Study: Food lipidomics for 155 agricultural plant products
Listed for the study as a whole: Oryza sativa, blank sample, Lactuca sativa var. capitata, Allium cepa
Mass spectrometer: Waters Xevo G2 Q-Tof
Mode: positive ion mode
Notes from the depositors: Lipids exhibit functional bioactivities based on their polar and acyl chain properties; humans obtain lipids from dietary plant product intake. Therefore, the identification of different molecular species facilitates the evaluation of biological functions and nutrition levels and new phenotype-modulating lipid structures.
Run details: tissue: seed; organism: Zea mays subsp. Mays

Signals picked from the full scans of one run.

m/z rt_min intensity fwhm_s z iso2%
354.3449 2.44 9.0e2 5 - -
239.1302 2.44 9.0e2 6 - -
227.0863 2.44 6.3e2 2 - -
253.1439 2.45 8.8e2 5 - -
283.2635 2.45 8.6e2 18 - -
244.1880 2.45 6.4e2 1 - -
285.1717 2.45 6.3e2 3 - -
315.2426 2.45 5.7e2 2 - -
304.1752 2.45 7.3e2 3 - -
287.1469 2.45 6.2e2 2 - -
482.3244 2.45 1.6e3 2 - -
566.3976 2.45 1.1e3 3 - -
146.9809 2.45 1.0e3 24 - -
141.0934 2.45 9.9e2 3 - -
271.2703 2.45 9.3e2 2 - -
225.1122 2.45 9.1e2 5 - -
111.0829 2.45 8.0e2 1 - -
570.4485 2.45 7.8e2 1 - -
115.0732 2.45 7.6e2 2 - -
391.2774 2.46 1.3e3 8 - -
185.0823 2.46 9.7e2 5 - -
504.3211 2.46 9.1e2 1 - -
193.1182 2.46 9.0e2 2 - -
269.1397 2.46 8.2e2 2 - -
271.1914 2.46 6.5e2 3 - -
293.1784 2.46 5.9e2 4 - -
185.1177 2.46 8.4e2 6 - -
272.1487 2.46 8.4e2 3 - -
257.1402 2.46 7.3e2 6 - -
253.1807 2.46 6.8e2 5 - -
223.0956 2.46 5.9e2 1 - -
241.1437 2.47 9.1e2 1 - -
302.1945 2.47 8.1e2 2 - -
221.1151 2.47 6.2e2 1 - -
228.1312 2.47 5.6e2 6 - -
690.5137 2.47 5.5e2 2 - -
550.3854 2.47 1.3e3 3 1 -
269.1718 2.47 8.1e2 2 - -
155.1031 2.47 7.5e2 3 - -
129.1045 2.47 5.9e2 1 - -
243.1240 2.47 5.7e2 2 - -
121.1223 2.48 8.4e2 4 - -
262.1595 2.48 6.6e2 2 - -
277.1760 2.48 6.0e2 1 - -
217.1072 2.48 5.8e2 2 - -
127.1130 2.48 5.4e2 8 - -
171.1479 2.48 1.2e3 7 - -
245.1402 2.48 8.6e2 7 - -
814.5662 2.48 6.9e2 2 - -
187.0961 2.48 6.7e2 6 - -
127.0766 2.48 6.1e2 9 - -
209.0832 2.48 6.0e2 2 - -
244.1570 2.49 1.2e3 22 - -
179.1058 2.49 7.5e2 4 - -
119.0928 2.49 6.6e2 3 - -
275.2534 2.49 6.2e2 1 - -
227.2006 2.49 5.8e2 8 - -
311.2902 2.49 1.0e3 2 - -
229.1992 2.49 6.6e2 3 - -
295.1901 2.49 6.0e2 2 - -
255.1213 2.49 5.7e2 4 - -
211.0976 2.49 9.9e2 6 - -
151.0965 2.49 6.0e2 8 - -
283.1485 2.49 5.5e2 3 - -
255.1537 2.50 1.2e3 4 - -
151.0986 2.50 8.9e2 4 - -
283.2638 2.50 5.7e2 1 - -
225.1126 2.50 9.7e2 4 - -
274.1650 2.50 9.0e2 10 - -
115.0765 2.50 7.8e2 3 - -
687.4865 2.50 7.8e2 6 - -
267.1572 2.50 6.4e2 1 - -
253.1776 2.50 6.2e2 3 - -
229.1440 2.51 1.3e3 13 - -
239.1274 2.51 9.4e2 6 - -
267.1454 2.51 8.9e2 4 - -
269.1358 2.51 8.1e2 2 - -
682.5248 2.51 1.1e3 3 - -
137.0967 2.51 7.1e2 12 - -
155.0689 2.51 5.7e2 2 - -
187.0932 2.51 5.5e2 2 - -
188.9576 2.52 1.9e3 41 - -
353.3415 2.52 1.4e3 2 - -
260.1484 2.52 1.2e3 4 - -
167.1061 2.52 1.1e3 4 - -
195.1026 2.52 7.2e2 8 - -
218.1371 2.52 6.4e2 2 - -
262.1686 2.52 5.8e2 4 - -
566.3945 2.52 8.4e2 5 - -
241.1486 2.52 6.8e2 4 - -
183.1356 2.52 5.8e2 5 - -
197.1160 2.53 1.1e3 6 - -
602.4236 2.53 8.3e2 2 - -
134.1191 2.53 8.2e2 2 - -
311.2952 2.53 8.1e2 5 - -
129.1045 2.53 1.0e3 4 - -
391.2858 2.53 1.4e3 10 - -
683.5557 2.54 2.0e3 3 - -
337.2902 2.54 1.8e3 5 - -
157.0888 2.54 1.2e3 5 - -
